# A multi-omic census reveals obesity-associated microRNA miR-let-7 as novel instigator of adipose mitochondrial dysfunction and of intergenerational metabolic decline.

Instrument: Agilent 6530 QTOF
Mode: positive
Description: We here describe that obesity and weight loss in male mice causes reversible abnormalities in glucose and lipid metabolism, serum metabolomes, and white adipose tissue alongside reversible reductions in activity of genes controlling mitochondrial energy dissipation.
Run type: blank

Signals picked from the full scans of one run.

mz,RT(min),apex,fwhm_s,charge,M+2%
747.355,5.34,3.5e4,2,1,10
769.337,5.34,2.9e4,2,1,10
785.309,5.34,4.3e3,2,1,17
393.158,5.34,3.9e3,2,2,-
382.695,5.34,2.5e4,2,2,-
385.173,5.34,1.6e4,2,2,-
404.709,5.36,3.0e4,2,2,-
808.408,5.36,1.4e4,2,1,14
407.186,5.36,1.2e4,2,2,-
246.243,5.36,9.2e3,2,1,-
813.363,5.36,6.2e3,2,1,13
791.375,5.36,4.3e3,2,-,-
429.201,5.38,5.0e3,2,2,-
426.721,5.38,1.3e4,2,2,-
286.069,5.39,7.2e3,2,-,-
448.734,5.41,4.2e3,2,2,-
244.155,5.42,1.0e4,3,1,-
227.128,5.42,9.0e3,2,-,-
249.110,5.43,1.6e4,2,1,-
191.071,5.46,1.0e5,2,1,1
209.081,5.46,6.0e4,2,1,-
304.027,5.46,1.0e4,2,-,-
164.026,5.46,4.2e3,2,2,-
288.180,5.48,2.6e4,2,1,2
293.137,5.48,2.0e4,2,1,-
271.154,5.48,1.8e4,2,-,-
272.259,5.50,4.7e3,2,1,-
205.086,5.50,4.2e3,2,-,-
332.207,5.52,3.9e4,2,1,3
337.163,5.52,1.5e4,2,1,-
315.181,5.52,9.0e3,2,1,-
376.233,5.54,3.3e4,2,1,3
307.114,5.54,8.7e3,2,-,-
200.237,5.54,8.4e3,2,-,-
381.188,5.54,7.7e3,2,1,9
302.161,5.54,6.3e3,2,-,-
221.081,5.54,5.8e3,2,-,-
286.275,5.54,4.4e3,2,-,-
420.260,5.57,2.3e4,2,1,5
358.127,5.57,7.8e3,5,1,-
351.142,5.57,5.4e3,3,1,-
346.185,5.57,4.3e3,3,-,-
464.285,5.58,1.3e4,2,1,-
508.311,5.59,7.2e3,2,1,-
300.289,5.60,3.9e3,2,-,-
141.959,5.62,9.0e3,53,-,-
244.193,5.63,1.2e4,2,-,-
226.180,5.63,4.8e3,2,-,-
266.174,5.63,4.5e3,2,-,-
191.104,5.65,1.0e4,2,1,-
169.122,5.65,7.0e3,2,1,-
314.305,5.68,4.1e3,2,1,-
406.202,5.69,1.4e4,2,1,6
274.274,5.70,7.7e4,2,1,-
230.248,5.71,9.1e3,2,1,-
290.268,5.73,1.1e4,2,1,-
182.984,5.74,6.2e3,53,1,-
200.237,5.80,5.6e3,2,1,-
272.259,5.85,7.0e3,2,1,-
214.252,5.85,4.3e3,2,-,-
343.296,5.87,2.4e4,2,1,-
471.178,5.87,1.2e4,3,1,-
365.277,5.87,1.1e4,2,1,-
228.269,5.90,1.6e5,2,1,-
256.300,5.91,7.0e4,2,1,-
537.184,5.92,6.7e3,4,-,-
515.204,5.93,1.8e4,4,1,7
537.188,5.94,5.5e3,5,1,12
691.247,5.96,5.3e3,3,-,-
708.335,5.96,5.2e3,2,1,-
603.196,5.98,7.0e4,2,1,6
619.167,5.98,1.3e4,2,1,13
559.229,5.98,2.8e4,2,1,6
581.212,5.98,1.8e4,3,1,6
576.257,5.98,1.3e4,3,1,9
302.305,6.01,1.1e4,2,1,-
647.221,6.02,7.2e4,3,1,8
620.282,6.02,2.6e4,3,1,8
603.251,6.02,1.9e4,2,1,-
625.238,6.02,1.8e4,3,1,8
663.194,6.02,1.1e4,3,1,17
228.196,6.02,8.2e3,4,1,-
250.178,6.02,7.4e3,4,-,-
664.308,6.05,2.4e4,4,1,10
669.264,6.05,1.5e4,4,1,11
707.220,6.05,1.1e4,3,1,18
691.248,6.06,7.1e4,3,1,8
708.334,6.07,1.8e4,3,1,9
713.291,6.07,9.5e3,3,1,10
735.274,6.08,3.6e4,3,1,9
751.247,6.08,6.1e3,3,1,20
279.094,6.08,4.1e3,2,-,-
227.126,6.09,8.9e4,2,1,-
205.144,6.09,4.0e4,2,1,2
87.044,6.09,1.6e4,2,-,-
222.170,6.09,1.1e4,3,1,-
206.146,6.09,4.5e3,3,1,-
222.169,6.09,1.0e4,3,1,-
779.299,6.10,1.2e4,3,1,12
752.360,6.10,7.6e3,4,1,-
270.315,6.10,5.9e3,2,1,-
796.385,6.11,4.0e3,4,1,15
195.174,6.12,6.7e3,2,1,-
342.372,6.16,8.5e3,2,1,-
340.357,6.17,1.2e4,2,1,-
255.162,6.18,4.8e3,2,1,-
304.299,6.19,1.4e4,2,1,-
256.300,6.19,1.7e5,2,1,2
158.154,6.22,6.0e4,2,1,-
342.372,6.23,1.0e4,2,1,6
340.357,6.25,1.6e4,2,1,-
371.326,6.30,1.1e4,2,-,-
393.306,6.31,5.5e3,2,1,-
298.347,6.33,1.4e4,2,1,-
309.132,6.33,5.9e3,2,-,-
342.373,6.35,6.1e3,2,1,-
423.235,6.37,6.3e3,6,1,-
177.055,6.40,1.1e4,2,-,-
223.097,6.40,9.2e3,2,-,-
149.023,6.40,5.3e3,2,-,-
473.132,6.41,6.1e3,2,-,-
457.158,6.42,9.5e3,2,1,-
332.331,6.42,8.5e3,2,1,-
425.153,6.44,3.8e3,2,1,-
284.331,6.45,1.4e4,2,1,-
387.194,6.45,5.3e3,2,-,-
495.127,6.49,8.5e3,2,1,6
326.379,6.51,4.1e5,2,1,3
485.189,6.54,1.7e4,4,1,-
480.234,6.54,1.1e4,4,1,11
501.163,6.54,1.1e4,4,1,-
360.338,6.54,5.7e3,5,1,40
305.172,6.55,4.2e3,3,1,-
430.387,6.59,4.2e3,2,1,-
209.190,6.61,6.0e3,3,1,-
485.189,6.67,2.4e4,3,1,-
480.234,6.67,1.7e4,3,1,9
501.164,6.67,1.2e4,3,1,17
433.330,6.69,4.5e3,12,-,-
337.235,6.70,1.1e4,4,-,-
332.280,6.70,4.8e3,3,1,-
703.573,6.71,4.1e3,50,-,-
337.106,6.72,5.6e3,2,-,-
307.188,6.74,2.5e4,5,1,-
302.233,6.75,1.1e4,5,1,-
285.206,6.75,4.4e3,4,-,-
323.163,6.75,4.3e3,5,-,-
363.214,6.77,4.6e3,3,1,-
382.441,6.80,4.0e3,2,1,-
209.154,6.81,5.3e3,2,1,-
200.202,6.88,7.9e3,2,-,-
60.045,6.92,5.9e3,73,-,-
393.246,6.92,4.2e3,5,-,-
493.148,6.98,4.5e3,2,-,-
267.173,6.98,2.4e5,2,1,2
289.155,6.98,5.4e4,2,-,-
211.110,6.98,4.6e4,2,1,-
98.985,6.98,4.5e4,2,-,-
155.047,6.98,2.0e4,2,1,-
533.338,6.98,1.1e4,1,-,-
312.230,6.98,5.0e3,2,-,-
452.518,6.99,4.6e3,2,1,-
368.424,7.01,2.2e4,3,1,5
243.136,7.01,8.9e3,2,-,-
64.017,7.03,3.8e4,106,-,-
313.235,7.08,6.1e3,5,-,-
308.280,7.08,5.0e3,4,1,-
352.315,7.09,4.0e3,4,1,-
357.263,7.10,3.8e3,6,1,-
365.136,7.14,4.1e3,3,-,-
90.977,7.15,3.8e3,80,-,-
335.221,7.15,7.4e3,4,1,-
440.357,7.23,4.1e3,3,-,-
383.205,7.24,1.2e5,2,1,-
361.223,7.24,4.1e4,2,1,4
378.249,7.24,1.7e4,2,1,4
399.179,7.24,1.5e4,2,1,-
396.331,7.24,4.9e3,3,-,-
144.982,7.27,1.1e5,54,1,43
103.956,7.27,2.8e4,6,1,41
101.075,7.27,9.5e3,100,-,-
102.128,7.28,1.8e4,79,-,-
184.986,7.28,1.3e4,4,1,39
143.959,7.28,4.2e3,3,-,-
205.086,7.29,5.0e3,2,-,-
279.159,7.29,1.8e4,3,1,-
233.194,7.31,1.6e4,2,1,5
457.274,7.38,5.3e3,101,-,-
369.126,7.41,4.2e3,2,1,-
854.584,7.44,6.9e3,4,1,17
810.557,7.46,1.5e4,3,1,15
815.512,7.46,4.0e3,4,1,19
766.530,7.48,2.0e4,3,1,14
771.486,7.48,5.1e3,4,1,-
722.504,7.50,2.0e4,4,1,12
727.460,7.50,4.9e3,4,1,14
678.477,7.51,1.7e4,4,1,12
683.432,7.52,4.1e3,4,1,-
634.451,7.53,1.3e4,4,1,10
425.215,7.53,2.0e4,2,1,-
403.233,7.53,1.4e4,2,1,-
590.426,7.55,9.2e3,3,1,11
546.400,7.56,5.8e3,4,1,-
502.374,7.57,4.0e3,4,-,-
458.341,7.57,3.9e3,3,-,-
121.139,7.63,4.4e3,2,-,-
143.033,7.70,1.7e4,16,1,-
943.992,7.70,8.2e3,43,1,-
899.440,7.72,1.1e4,3,1,18
894.483,7.73,7.7e3,3,1,20
251.047,7.79,4.9e3,2,-,-
228.269,7.83,6.2e3,82,-,-
424.363,7.83,3.9e3,6,-,-
130.159,7.85,5.8e3,78,1,-
385.292,7.86,3.9e3,6,-,-
398.233,7.87,1.2e4,2,-,-
420.215,7.87,5.9e3,2,-,-
380.336,7.88,4.8e3,6,-,-
600.468,7.92,3.9e3,3,-,-
556.441,7.94,5.2e3,3,1,17
427.247,7.95,4.3e3,3,1,-
512.416,7.95,5.6e3,3,1,-
468.392,7.96,8.6e3,3,1,-
385.293,7.97,1.5e4,2,1,-
429.318,7.97,8.1e3,3,1,-
336.310,7.98,2.4e4,4,1,3
380.337,7.98,2.3e4,2,1,-
341.267,7.98,2.1e4,2,1,-
424.363,7.98,1.7e4,3,1,-
319.284,7.98,1.1e4,2,1,-
363.311,7.98,6.3e3,3,-,-
357.240,7.98,4.7e3,2,1,-
336.312,7.98,2.3e4,3,1,3
275.164,8.02,1.1e4,28,1,-
419.316,8.03,5.5e5,49,1,5
100.076,8.03,7.2e4,115,-,-
433.331,8.03,2.1e4,29,1,7
149.023,8.03,1.6e4,18,1,-
127.148,8.03,1.1e4,13,1,-
293.175,8.03,8.0e3,21,-,-
71.086,8.03,6.8e3,13,1,-
447.346,8.03,3.9e3,31,1,-
85.102,8.03,5.2e3,8,1,-
226.952,8.17,1.5e4,5,1,-
430.914,8.17,4.7e3,4,1,-
362.927,8.17,4.7e3,4,-,-
899.442,8.17,3.9e3,5,1,43
243.940,8.19,5.5e3,3,-,-
441.297,8.20,6.4e4,11,1,-
227.125,8.20,5.3e3,9,-,-
859.603,8.20,1.3e4,8,1,19
175.954,8.20,5.0e3,2,-,-
107.967,8.21,5.4e4,2,-,-
192.944,8.21,9.8e3,2,-,-
277.921,8.21,6.1e3,2,-,-
260.932,8.21,5.8e3,2,-,-
345.908,8.21,4.1e3,2,-,-
158.964,8.22,2.2e4,5,-,-
261.130,8.22,4.6e3,4,1,-
162.906,8.22,3.9e3,2,-,-
64.016,8.22,1.4e5,8,1,-
80.948,8.22,1.5e4,2,-,-
217.104,8.22,1.2e4,2,1,-
443.323,8.22,5.2e3,2,1,-
399.304,8.22,4.7e3,3,1,-
355.279,8.22,4.6e3,3,1,-
82.945,8.23,4.8e3,2,-,-
311.124,8.23,2.2e4,2,1,-
216.922,8.23,9.7e3,2,-,-
379.111,8.24,6.4e3,1,1,-
447.100,8.24,3.9e3,1,-,-
343.132,8.25,6.9e3,3,-,-
90.977,8.25,5.0e4,4,-,-
226.952,8.26,6.9e4,5,1,1
362.926,8.26,1.9e4,5,1,3
498.901,8.26,1.6e4,4,1,5
566.888,8.26,1.5e4,5,1,-
634.876,8.26,1.3e4,4,1,5
702.863,8.26,1.2e4,4,1,5
838.837,8.26,9.3e3,4,1,7
906.825,8.26,8.1e3,4,1,8
1042.800,8.26,5.9e3,3,1,10
430.914,8.27,2.1e4,5,1,4
770.851,8.27,8.8e3,3,1,8
974.814,8.27,6.6e3,4,1,-
215.126,8.27,6.2e3,3,-,-
242.926,8.27,5.5e3,7,-,-
425.134,8.28,9.6e3,4,1,11
493.122,8.28,6.8e3,4,1,9
561.108,8.28,4.7e3,3,1,-
357.147,8.29,1.6e4,4,1,8
922.010,8.31,4.7e4,4,1,-
399.180,8.31,4.3e3,2,1,-
439.150,8.33,5.4e3,3,1,-
421.222,8.33,4.1e3,2,-,-
371.164,8.33,9.8e3,3,1,-
130.159,8.33,7.1e3,3,1,-
182.190,8.33,4.7e3,2,-,-
228.269,8.35,2.2e4,2,1,-
340.357,8.35,1.2e4,2,1,-
406.203,8.35,9.8e3,2,1,-
342.372,8.35,7.2e3,2,1,-
304.301,8.35,5.0e3,2,1,-
274.273,8.35,4.7e3,2,-,-
256.300,8.35,2.1e4,2,1,-
326.378,8.36,6.6e4,2,1,3
284.331,8.36,1.2e4,2,1,-
457.277,8.37,8.2e3,57,1,-
420.319,8.43,1.1e5,68,-,-
433.331,8.43,1.4e4,67,-,-
149.023,8.45,1.3e4,66,-,-
85.102,8.47,3.9e3,70,-,-
419.316,8.49,3.8e5,69,-,-
421.322,8.49,1.9e4,68,1,-
417.299,8.49,3.8e3,33,1,-
434.334,8.51,5.1e3,68,-,-
101.075,8.51,7.1e3,79,-,-
293.175,8.53,5.9e3,68,-,-
127.148,8.55,8.1e3,69,-,-
275.164,8.60,7.7e3,67,-,-
368.425,8.64,9.3e3,4,1,-
468.418,8.71,4.2e3,6,-,-
71.086,8.74,4.9e3,56,-,-
146.980,8.79,2.4e4,80,-,-
105.954,8.79,6.9e3,78,-,-
144.982,8.80,5.3e4,79,-,-
103.956,8.86,1.5e4,79,-,-
121.140,8.99,4.0e3,12,-,-
102.128,9.17,1.6e4,66,-,-
943.992,9.35,7.4e3,24,1,-
121.140,9.43,3.9e3,2,-,-
99.969,9.50,2.1e4,9,-,-
184.986,9.51,1.1e5,8,1,39
145.958,9.51,1.5e4,8,-,-
140.995,9.51,1.5e4,9,-,-
101.965,9.51,9.3e3,8,-,-
98.962,9.51,8.8e3,10,-,-
143.959,9.52,3.7e4,8,-,-
142.990,9.52,5.2e3,7,-,-
90.508,9.53,5.5e4,9,-,-
69.995,9.53,7.0e3,9,-,-
188.979,9.53,6.1e3,9,-,-
124.964,9.53,4.2e3,9,-,-
279.150,9.53,4.1e3,7,2,-
100.959,9.53,3.8e3,10,-,-
100.076,9.54,5.2e4,80,-,-
293.885,9.54,4.9e3,5,-,-
457.272,9.55,9.3e3,23,1,-
223.989,9.56,4.4e3,17,-,-
859.604,9.56,8.8e3,6,1,20
291.890,9.58,5.9e3,7,1,-
273.916,9.58,4.7e3,4,-,-
110.011,9.58,4.2e3,8,-,-
91.505,9.59,2.2e4,9,-,-
111.020,9.59,5.7e3,9,-,-
91.008,9.59,4.9e3,9,-,-
151.035,9.60,4.4e3,6,-,-
125.986,9.61,3.1e4,7,-,-
84.960,9.61,7.6e3,8,-,-
140.962,9.61,5.2e3,11,-,-
167.013,9.62,1.5e4,7,1,-
81.521,9.62,1.4e4,7,-,-
61.008,9.62,8.7e3,7,-,-
289.889,9.63,4.3e3,5,-,-
271.917,9.64,8.0e3,7,-,-
230.890,9.65,5.1e3,6,-,-
139.964,9.66,6.7e3,10,-,-
180.990,9.67,4.7e3,13,-,-
195.993,9.67,4.4e3,16,-,-
182.985,9.69,6.6e4,14,-,-
287.889,9.69,2.2e4,7,1,-
68.994,9.69,6.5e3,13,-,-
88.510,9.69,4.3e3,15,-,-
141.959,9.69,1.0e5,13,1,-
246.863,9.69,7.7e3,7,-,-
110.017,9.69,3.9e3,12,-,-
97.969,9.70,1.8e4,14,-,-
89.507,9.70,5.9e4,16,-,-
183.990,9.70,6.6e3,11,-,-
90.008,9.71,6.8e3,15,-,-
109.946,9.71,4.0e3,15,-,-
122.964,9.72,1.0e4,16,-,-
81.938,9.74,8.3e3,15,-,-
149.987,9.74,5.5e3,15,1,-
131.930,9.75,1.4e4,3,1,33
172.956,9.76,2.5e4,3,1,32
199.979,9.79,7.5e3,4,-,-
108.961,9.79,4.3e3,13,-,-
